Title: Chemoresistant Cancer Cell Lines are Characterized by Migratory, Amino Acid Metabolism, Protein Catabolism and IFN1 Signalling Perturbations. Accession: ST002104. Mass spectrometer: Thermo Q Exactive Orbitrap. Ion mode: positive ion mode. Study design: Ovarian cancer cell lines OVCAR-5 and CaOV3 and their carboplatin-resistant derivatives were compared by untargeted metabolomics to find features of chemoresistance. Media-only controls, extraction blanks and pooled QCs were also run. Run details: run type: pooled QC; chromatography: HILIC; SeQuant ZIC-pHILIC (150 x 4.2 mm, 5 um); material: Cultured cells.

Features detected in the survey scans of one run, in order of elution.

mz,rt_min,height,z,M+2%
841.9501,19.75,1.0e6,-,-
146.1652,19.80,4.0e6,-,-
210.8988,19.80,9.8e5,-,-
331.2539,19.80,9.8e5,-,-
841.7834,19.81,1.1e6,-,-
144.9586,19.81,8.2e5,-,-
659.7472,19.81,7.9e5,-,-
145.0025,19.83,1.4e6,-,-
137.0896,19.83,9.5e5,-,-
706.2252,19.84,9.1e5,-,-
621.1927,19.86,1.8e6,-,-
351.2501,19.86,1.7e6,-,-
250.0379,19.86,9.5e5,-,-
618.1978,19.88,1.0e6,-,-
121.9663,19.95,4.1e6,-,-
777.1077,19.95,9.1e5,-,-
224.1281,19.98,2.3e6,-,-
617.9480,20.01,1.6e6,-,-
841.8649,20.01,7.9e5,-,-
144.9276,20.08,1.2e6,-,-
710.2201,20.09,1.8e6,-,-
475.3256,20.14,1.4e6,-,-
617.8222,20.14,9.9e5,-,-
309.1655,20.15,4.7e6,1,-
194.1175,20.15,1.5e6,-,-
369.2493,20.17,2.3e6,-,-
185.1284,20.17,1.4e6,2,-
571.1204,20.17,1.3e6,-,-
710.3628,20.17,1.3e6,-,-
828.0877,20.17,1.2e6,-,-
130.0496,20.17,1.1e6,-,-
104.0708,20.17,1.0e6,-,-
553.2065,20.17,9.1e5,-,-
556.1492,20.17,7.7e5,-,-
709.6476,20.17,7.6e5,-,-
257.1520,20.17,7.6e5,-,-
243.1578,20.20,1.5e6,-,-
258.0605,20.20,9.5e5,-,-
304.0662,20.21,4.7e6,1,-
214.0908,20.21,3.9e6,-,-
660.1732,20.21,3.6e6,1,-
339.1034,20.21,2.6e6,1,-
194.0446,20.21,1.7e6,-,-
709.7919,20.21,1.7e6,-,-
212.0560,20.21,1.3e6,-,-
986.1950,20.21,1.3e6,-,-
276.0710,20.21,1.3e6,-,-
286.0555,20.21,1.2e6,-,-
357.2495,20.21,1.1e6,-,-
629.1606,20.23,8.0e5,-,-
120.0656,20.24,1.0e6,-,-
366.0403,20.24,8.1e5,-,-
555.1466,20.26,3.4e6,-,-
621.3181,20.26,2.2e6,-,-
710.0776,20.26,2.2e6,-,-
309.0942,20.26,1.4e6,-,-
709.9342,20.28,2.4e6,-,-
621.5690,20.29,1.6e6,-,-
710.3638,20.29,1.4e6,-,-
621.6940,20.29,1.1e6,-,-
827.9213,20.29,8.2e5,-,-
234.0770,20.31,4.5e6,1,5
618.0730,20.32,1.2e6,-,-
144.9616,20.34,9.9e5,-,-
701.4926,20.37,7.6e5,-,-
276.7277,20.38,1.5e6,-,-
599.4013,20.45,1.2e6,-,-
351.7517,20.45,8.0e5,-,-
841.7834,20.45,7.9e5,-,-
145.0018,20.46,1.1e6,-,-
144.9665,20.46,9.7e5,-,-
710.2201,20.55,1.6e6,-,-
139.0180,20.60,1.4e6,-,-
621.4434,20.62,1.5e6,-,-
710.5064,20.62,7.6e5,-,-
205.1547,20.66,2.2e6,-,-
97.9915,20.66,1.1e6,-,-
712.0775,20.66,8.0e5,-,-
128.9535,20.69,1.0e6,-,-
104.1071,20.71,1.1e6,-,-
164.9815,20.85,9.0e5,-,-
621.5689,20.88,8.5e5,-,-
142.9480,20.91,7.6e5,-,-
162.9845,20.97,1.8e6,-,-
618.0731,20.97,8.2e5,-,-
145.0008,21.02,9.1e5,-,-
144.9615,21.02,7.7e5,-,-
146.1652,21.10,3.4e6,-,-
252.1629,21.10,2.0e6,-,-
191.1390,21.11,7.6e5,-,-
177.0871,21.13,1.7e6,-,-
123.5944,21.14,8.5e5,-,-
344.1847,21.16,1.3e6,-,-
155.0791,21.18,1.8e6,1,-
117.0740,21.19,1.6e6,1,-
621.1928,21.21,9.3e5,-,-
97.9915,21.47,1.1e6,-,-
141.1136,21.61,1.4e6,-,-
189.1346,21.71,2.4e6,1,-
709.7908,21.78,9.4e5,-,-
147.1226,21.81,1.0e6,-,-
359.2035,21.81,7.7e5,-,-
129.1023,21.83,2.4e6,-,-
148.1100,21.83,1.8e6,-,-
191.1027,21.86,4.9e6,1,-
358.2004,21.86,4.8e6,-,-
155.1270,21.86,3.3e6,-,-
315.2004,21.86,9.7e5,-,-
147.1328,21.88,1.3e6,-,-
147.0967,21.88,1.0e6,-,-
184.0734,21.89,1.9e6,-,-
169.0948,21.92,5.0e6,-,-
191.0768,21.95,9.7e5,-,-
97.9915,22.28,8.3e5,-,-
97.9915,22.44,8.8e5,-,-
97.9915,22.68,9.2e5,-,-
175.1493,22.93,7.8e5,-,-
175.1454,22.94,8.3e5,-,-
97.9914,22.96,9.4e5,-,-
621.5698,22.96,8.6e5,-,-
146.1651,23.04,1.2e6,-,-
175.1065,23.05,2.8e6,-,-
175.0985,23.07,2.2e6,-,-
709.9344,23.08,1.2e6,-,-
621.3174,23.08,9.3e5,-,-
175.0897,23.10,3.8e6,-,-
175.1437,23.10,3.2e6,-,-
197.1009,23.10,2.1e6,-,-
175.1526,23.10,1.2e6,-,-
349.2303,23.12,3.1e6,-,-
116.0707,23.13,2.1e6,-,-
176.1158,23.15,5.2e6,-,-
175.1031,23.16,3.7e6,-,-
175.0577,23.16,1.2e6,-,-
386.2064,23.18,5.4e6,-,-
158.0925,23.18,3.3e6,1,-
130.0975,23.18,2.0e6,-,-
175.0937,23.18,1.9e6,-,-
175.1396,23.18,1.7e6,-,-
387.2097,23.22,8.8e5,-,-
175.0852,23.22,8.7e5,-,-
710.2197,23.24,1.1e6,-,-
710.0770,23.30,9.0e5,-,-
709.7908,23.33,8.5e5,-,-
175.0892,23.38,1.0e6,-,-
189.1346,23.61,3.5e6,1,-
97.9914,23.72,9.9e5,-,-
97.9915,23.90,8.7e5,-,-
97.9915,24.10,8.9e5,-,-
178.0862,24.18,1.2e6,-,-
97.9914,24.23,9.0e5,-,-
97.9915,24.53,8.9e5,-,-
97.9915,24.81,9.0e5,-,-
97.9915,25.12,8.7e5,-,-
97.9915,25.32,8.3e5,-,-
97.9915,25.40,8.0e5,-,-
212.0871,25.66,1.9e6,-,-
212.0875,25.82,1.9e6,-,-
220.1906,25.83,1.8e6,-,-
185.1537,25.85,1.3e6,-,-
121.9581,25.94,2.3e6,-,-
123.9549,26.01,1.4e6,-,-
125.9537,26.09,9.5e5,-,-
203.1642,26.13,1.1e6,-,-
97.9915,26.37,1.0e6,-,-
97.9915,26.67,9.5e5,-,-
212.0872,26.88,1.7e6,-,-
234.0770,26.90,1.7e6,-,-
165.0548,26.98,7.8e5,-,-
274.9316,26.99,9.7e5,-,-
161.0962,26.99,8.1e5,1,-
411.7800,27.01,3.9e6,1,-
328.8419,27.01,1.2e6,-,-
325.8487,27.01,1.1e6,-,-
298.8474,27.01,1.0e6,-,-
281.8198,27.01,8.9e5,-,-
323.8504,27.01,8.3e5,-,-
415.7764,27.02,4.3e6,1,28
210.8990,27.02,2.8e6,-,-
212.8970,27.02,2.7e6,-,-
502.7112,27.02,2.5e6,1,84
192.8876,27.02,2.0e6,-,-
209.9149,27.02,1.9e6,-,-
194.8859,27.02,1.8e6,-,-
234.9187,27.02,1.7e6,-,-
211.9132,27.02,1.5e6,-,-
300.8458,27.02,1.4e6,-,-
236.9171,27.02,1.3e6,-,-
269.9761,27.02,1.3e6,-,-
283.8184,27.02,1.1e6,-,-
312.2168,27.02,1.1e6,1,-
506.7079,27.02,1.1e6,-,-
104.0708,27.02,9.8e5,-,-
500.7132,27.02,9.6e5,-,-
308.8317,27.02,9.4e5,-,-
593.6421,27.02,9.2e5,-,-
591.6435,27.02,9.0e5,-,-
219.8992,27.04,2.7e6,-,-
221.8974,27.04,2.4e6,-,-
171.1129,27.04,2.4e6,1,-
